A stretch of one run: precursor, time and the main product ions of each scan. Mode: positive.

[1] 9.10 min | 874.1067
[117.0899,85] [157.1193,24] [175.1333,35] [233.1728,47] [273.1870,24] [459.2177,16] [533.2525,47] [592.2651,29] [593.2775,49] [594.2771,16] [822.5900,24] [870.6108,21] [871.1302,262] [871.5740,108] [871.6272,252] [872.1322,187] [872.5969,96] [874.1064,999]

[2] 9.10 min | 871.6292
[81.0313,181] [115.0736,214] [117.0885,340] [157.1259,153] [175.1343,303] [186.1230,175] [192.8453,148] [233.1706,278] [467.3160,142] [533.2414,150] [545.3666,142] [587.5422,150] [593.2732,365] [594.2773,267] [795.5523,175] [868.6212,170] [869.1486,198] [871.6219,999]

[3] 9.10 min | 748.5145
[99.0794,84] [115.0694,47] [117.0901,154] [157.1212,91] [175.1310,99] [184.0729,60] [195.1461,72] [233.1730,68] [717.4764,38] [744.8458,208] [745.1833,247] [745.5098,189] [745.8488,116] [746.0352,133] [746.1694,38] [746.2103,41] [746.5378,168] [748.5129,999]

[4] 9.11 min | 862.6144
[81.0318,226] [87.0407,108] [99.0794,190] [101.0931,230] [115.0734,141] [117.0896,999] [156.0987,108] [175.1320,568] [186.1270,234] [215.1470,289] [233.1751,494] [234.1734,106] [244.1652,209] [273.1863,334] [292.2295,131] [331.2302,99] [488.3302,139] [505.3265,106]

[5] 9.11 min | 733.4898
[87.0419,73] [99.0795,211] [108.0849,71] [117.0885,73] [157.1214,293] [175.1333,124] [233.1726,118] [273.1853,85] [337.1021,132] [375.9362,83] [389.2556,94] [427.8008,78] [467.3080,74] [483.3506,76] [730.4919,71] [731.0082,144] [731.5112,237] [733.4924,999]

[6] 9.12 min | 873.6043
[87.0424,19] [101.0939,23] [117.0887,49] [175.1316,24] [186.1236,20] [233.1765,32] [244.1701,19] [273.1811,18] [337.1111,20] [533.2554,36] [593.2744,54] [822.5770,20] [870.1078,18] [870.1520,22] [871.0535,20] [871.1297,209] [871.6279,227] [873.6045,999]

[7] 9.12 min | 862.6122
[81.0303,188] [117.0881,999] [118.0906,160] [175.1317,819] [186.1273,232] [215.1459,304] [233.1744,316] [244.1656,217] [255.1593,108] [270.7153,106] [273.1871,195] [291.2167,148] [302.2085,265] [331.2149,117] [349.2652,100] [389.2558,164] [418.2938,103] [592.4268,92]

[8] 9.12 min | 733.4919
[81.0305,115] [99.0792,162] [117.0879,233] [157.1241,201] [166.1271,112] [175.1273,147] [206.1415,96] [233.1845,82] [264.1799,87] [293.1974,91] [337.1016,103] [429.2851,85] [679.4755,85] [689.4357,87] [710.4903,95] [731.0179,472] [731.5103,317] [733.4910,999]

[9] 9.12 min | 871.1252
[81.0282,108] [87.0425,111] [117.0909,362] [118.0982,121] [175.1355,210] [186.1203,106] [273.1815,108] [390.2671,102] [467.3050,134] [476.3011,102] [525.3599,160] [533.2603,137] [592.2658,134] [593.2712,524] [594.2827,108] [777.5162,124] [868.6490,399] [871.1318,999]

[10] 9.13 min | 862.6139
[101.0953,185] [115.0715,112] [117.0897,999] [157.1217,122] [175.1314,731] [176.1316,129] [186.1228,295] [215.1440,447] [233.1749,576] [244.1658,358] [273.1849,214] [291.2149,195] [302.2090,170] [331.2258,163] [360.2345,95] [677.4446,100] [858.5773,97] [859.6010,137]

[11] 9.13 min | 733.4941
[87.0444,51] [99.0787,188] [108.0865,78] [157.1200,135] [173.1147,54] [175.1316,93] [206.1392,80] [264.1835,56] [337.1122,57] [429.2800,58] [505.3347,49] [506.3416,50] [690.4545,59] [730.0092,60] [730.4892,104] [731.0086,235] [731.5035,95] [733.4911,999]

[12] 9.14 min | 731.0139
[87.0430,278] [99.0765,223] [157.1218,531] [175.1274,274] [176.1318,245] [233.1728,304] [264.1785,263] [313.2726,209] [331.2171,150] [337.1061,487] [338.1107,245] [710.4915,212] [710.9993,241] [727.4772,999] [727.9734,165] [728.4973,831] [728.9973,746] [731.0206,787]

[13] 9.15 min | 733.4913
[87.0429,49] [99.0795,115] [115.0751,67] [117.0896,160] [157.1219,234] [175.1320,58] [177.1160,59] [235.1594,67] [411.2766,57] [569.3012,51] [681.4674,89] [689.4402,81] [710.4802,87] [730.0180,61] [731.0175,267] [731.5209,150] [731.5475,162] [733.4910,999]

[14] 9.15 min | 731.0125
[99.0785,190] [108.0865,369] [117.0903,305] [157.1209,646] [215.1575,246] [337.0973,278] [365.1400,274] [389.2565,198] [496.8401,194] [505.3352,226] [587.5631,230] [687.4431,238] [727.4777,650] [727.9813,404] [728.4915,967] [729.0015,999] [729.5016,428] [731.0187,797]

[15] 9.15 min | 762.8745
[87.0420,957] [101.0691,468] [175.1285,999] [184.0755,390] [233.1757,494] [267.1736,328] [337.1039,349] [380.2408,375] [415.8182,317] [467.3065,500] [496.3307,369] [525.3544,323] [621.4112,317] [679.4590,317] [737.4971,364] [759.0216,349] [760.5186,421] [762.8737,827]

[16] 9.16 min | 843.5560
[117.0902,167] [203.1278,73] [337.1020,85] [338.1099,54] [678.6039,64] [820.5485,81] [821.0081,46] [821.0545,72] [839.9139,47] [840.2648,75] [840.6014,77] [840.8962,109] [841.0788,277] [841.2391,146] [841.5820,606] [841.6789,66] [841.9174,124] [843.5605,999]

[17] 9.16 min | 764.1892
[99.0784,90] [101.0696,144] [115.0772,98] [175.1352,104] [215.1442,72] [233.1747,118] [438.2854,107] [505.3373,73] [554.3734,103] [554.8859,72] [563.3752,71] [583.8903,81] [679.4677,99] [761.5703,75] [761.8648,117] [762.1967,143] [762.5392,279] [764.1864,999]

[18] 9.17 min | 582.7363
[81.0298,662] [99.0796,626] [115.0681,566] [175.1335,397] [215.1457,734] [233.1761,421] [247.8333,831] [281.2933,734] [282.2812,578] [291.2161,530] [299.3014,566] [310.3145,999] [324.2894,662] [325.3170,530] [405.2028,409] [579.6177,434] [580.5462,614] [580.7274,434]

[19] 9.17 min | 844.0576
[81.0298,41] [87.0430,137] [243.1431,33] [287.1811,36] [337.1018,35] [365.1298,34] [820.5545,39] [821.0582,84] [821.5475,46] [840.2778,34] [840.5780,52] [841.0789,260] [841.2290,114] [841.5825,389] [841.9167,92] [842.0892,188] [842.2386,82] [844.0570,999]

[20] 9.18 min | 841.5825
[87.0421,236] [117.0900,155] [175.1337,172] [203.1269,95] [233.1745,191] [261.1700,110] [365.1335,90] [756.4871,123] [763.5369,80] [791.5386,80] [820.5516,198] [821.0614,166] [821.5652,100] [837.5632,119] [838.6094,120] [839.0941,102] [839.6107,82] [841.5811,999]

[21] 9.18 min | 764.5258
[87.0443,91] [101.0687,87] [101.0939,72] [117.0901,139] [157.1205,89] [175.1331,60] [267.1728,60] [305.8708,64] [438.2878,66] [467.3137,67] [737.5021,103] [757.5312,76] [761.5679,69] [761.8686,76] [762.1833,164] [762.5312,184] [762.8817,137] [764.5310,999]

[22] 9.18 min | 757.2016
[87.0425,630] [99.0794,644] [115.0734,448] [117.0898,999] [175.1321,941] [186.1230,763] [233.1785,546] [247.8276,604] [248.1698,431] [302.2097,391] [409.7574,409] [438.2892,528] [447.2953,884] [496.3286,431] [505.3318,391] [621.4200,400] [754.0203,391] [754.5035,617]

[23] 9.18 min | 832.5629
[87.0426,999] [115.0730,108] [117.0898,234] [145.0880,222] [157.1250,89] [175.1329,135] [186.1259,80] [200.1230,254] [203.1289,276] [229.1430,93] [233.1759,215] [244.1664,119] [258.1617,137] [325.2248,122] [574.3661,87] [661.4556,81] [829.0511,92] [830.0628,113]

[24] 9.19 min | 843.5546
[87.0420,180] [115.0767,25] [145.0844,20] [175.1375,23] [200.1219,21] [203.1243,29] [229.1406,28] [258.1626,34] [678.6019,25] [820.5458,60] [821.0466,43] [839.5740,27] [840.9073,36] [841.0811,407] [841.2332,43] [841.5806,433] [841.9069,32] [843.5593,999]

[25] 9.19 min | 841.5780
[81.0286,184] [87.0427,999] [117.0865,136] [197.1151,134] [203.1305,157] [233.1759,154] [341.1975,126] [777.5436,108] [792.0259,103] [820.5515,504] [821.0534,282] [821.5586,222] [838.6060,146] [839.1084,283] [839.5853,310] [839.6496,138] [839.9183,227] [841.5775,994]

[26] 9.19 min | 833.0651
[81.0306,59] [87.0424,999] [117.0894,96] [145.0831,81] [175.1333,120] [189.1295,68] [200.1196,183] [203.1273,229] [229.1389,127] [233.1739,111] [244.1698,65] [258.1634,154] [261.1685,77] [284.7201,58] [313.2019,61] [316.1987,82] [316.6973,71] [475.2841,55]

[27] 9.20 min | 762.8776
[101.0692,790] [117.0891,407] [118.0991,319] [157.1052,395] [175.1275,482] [244.1687,633] [371.2459,302] [447.2836,517] [496.3290,337] [505.3416,331] [554.3644,999] [563.3787,453] [621.4100,430] [737.4930,581] [755.5764,343] [757.1980,430] [760.5643,430] [761.2307,441]

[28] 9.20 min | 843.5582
[81.0318,33] [87.0427,134] [115.0747,23] [175.1322,50] [203.1266,34] [291.2155,20] [820.5538,71] [821.0472,39] [821.5590,28] [822.0648,24] [839.5975,36] [840.5992,35] [840.9003,51] [841.0805,348] [841.2369,42] [841.5819,407] [841.9199,41] [843.5563,999]

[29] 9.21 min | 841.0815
[87.0428,443] [88.0448,60] [117.0890,102] [200.1234,91] [203.1258,77] [229.1397,60] [313.1909,81] [337.1061,67] [359.2027,57] [820.5685,203] [821.0770,125] [821.5502,76] [822.0605,89] [837.6959,58] [837.8583,59] [838.5952,69] [839.5698,58] [841.0815,999]

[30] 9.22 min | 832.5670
[81.0289,155] [87.0425,999] [115.0748,139] [117.0896,280] [145.0848,148] [157.1099,101] [175.1286,98] [200.1176,106] [203.1309,138] [215.1373,92] [229.1422,244] [233.1779,125] [258.1642,208] [261.1700,116] [284.7115,120] [287.1838,240] [287.6828,86] [316.1934,84]

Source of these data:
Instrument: maXis
Run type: blank
Dataset: Danone fermentation study
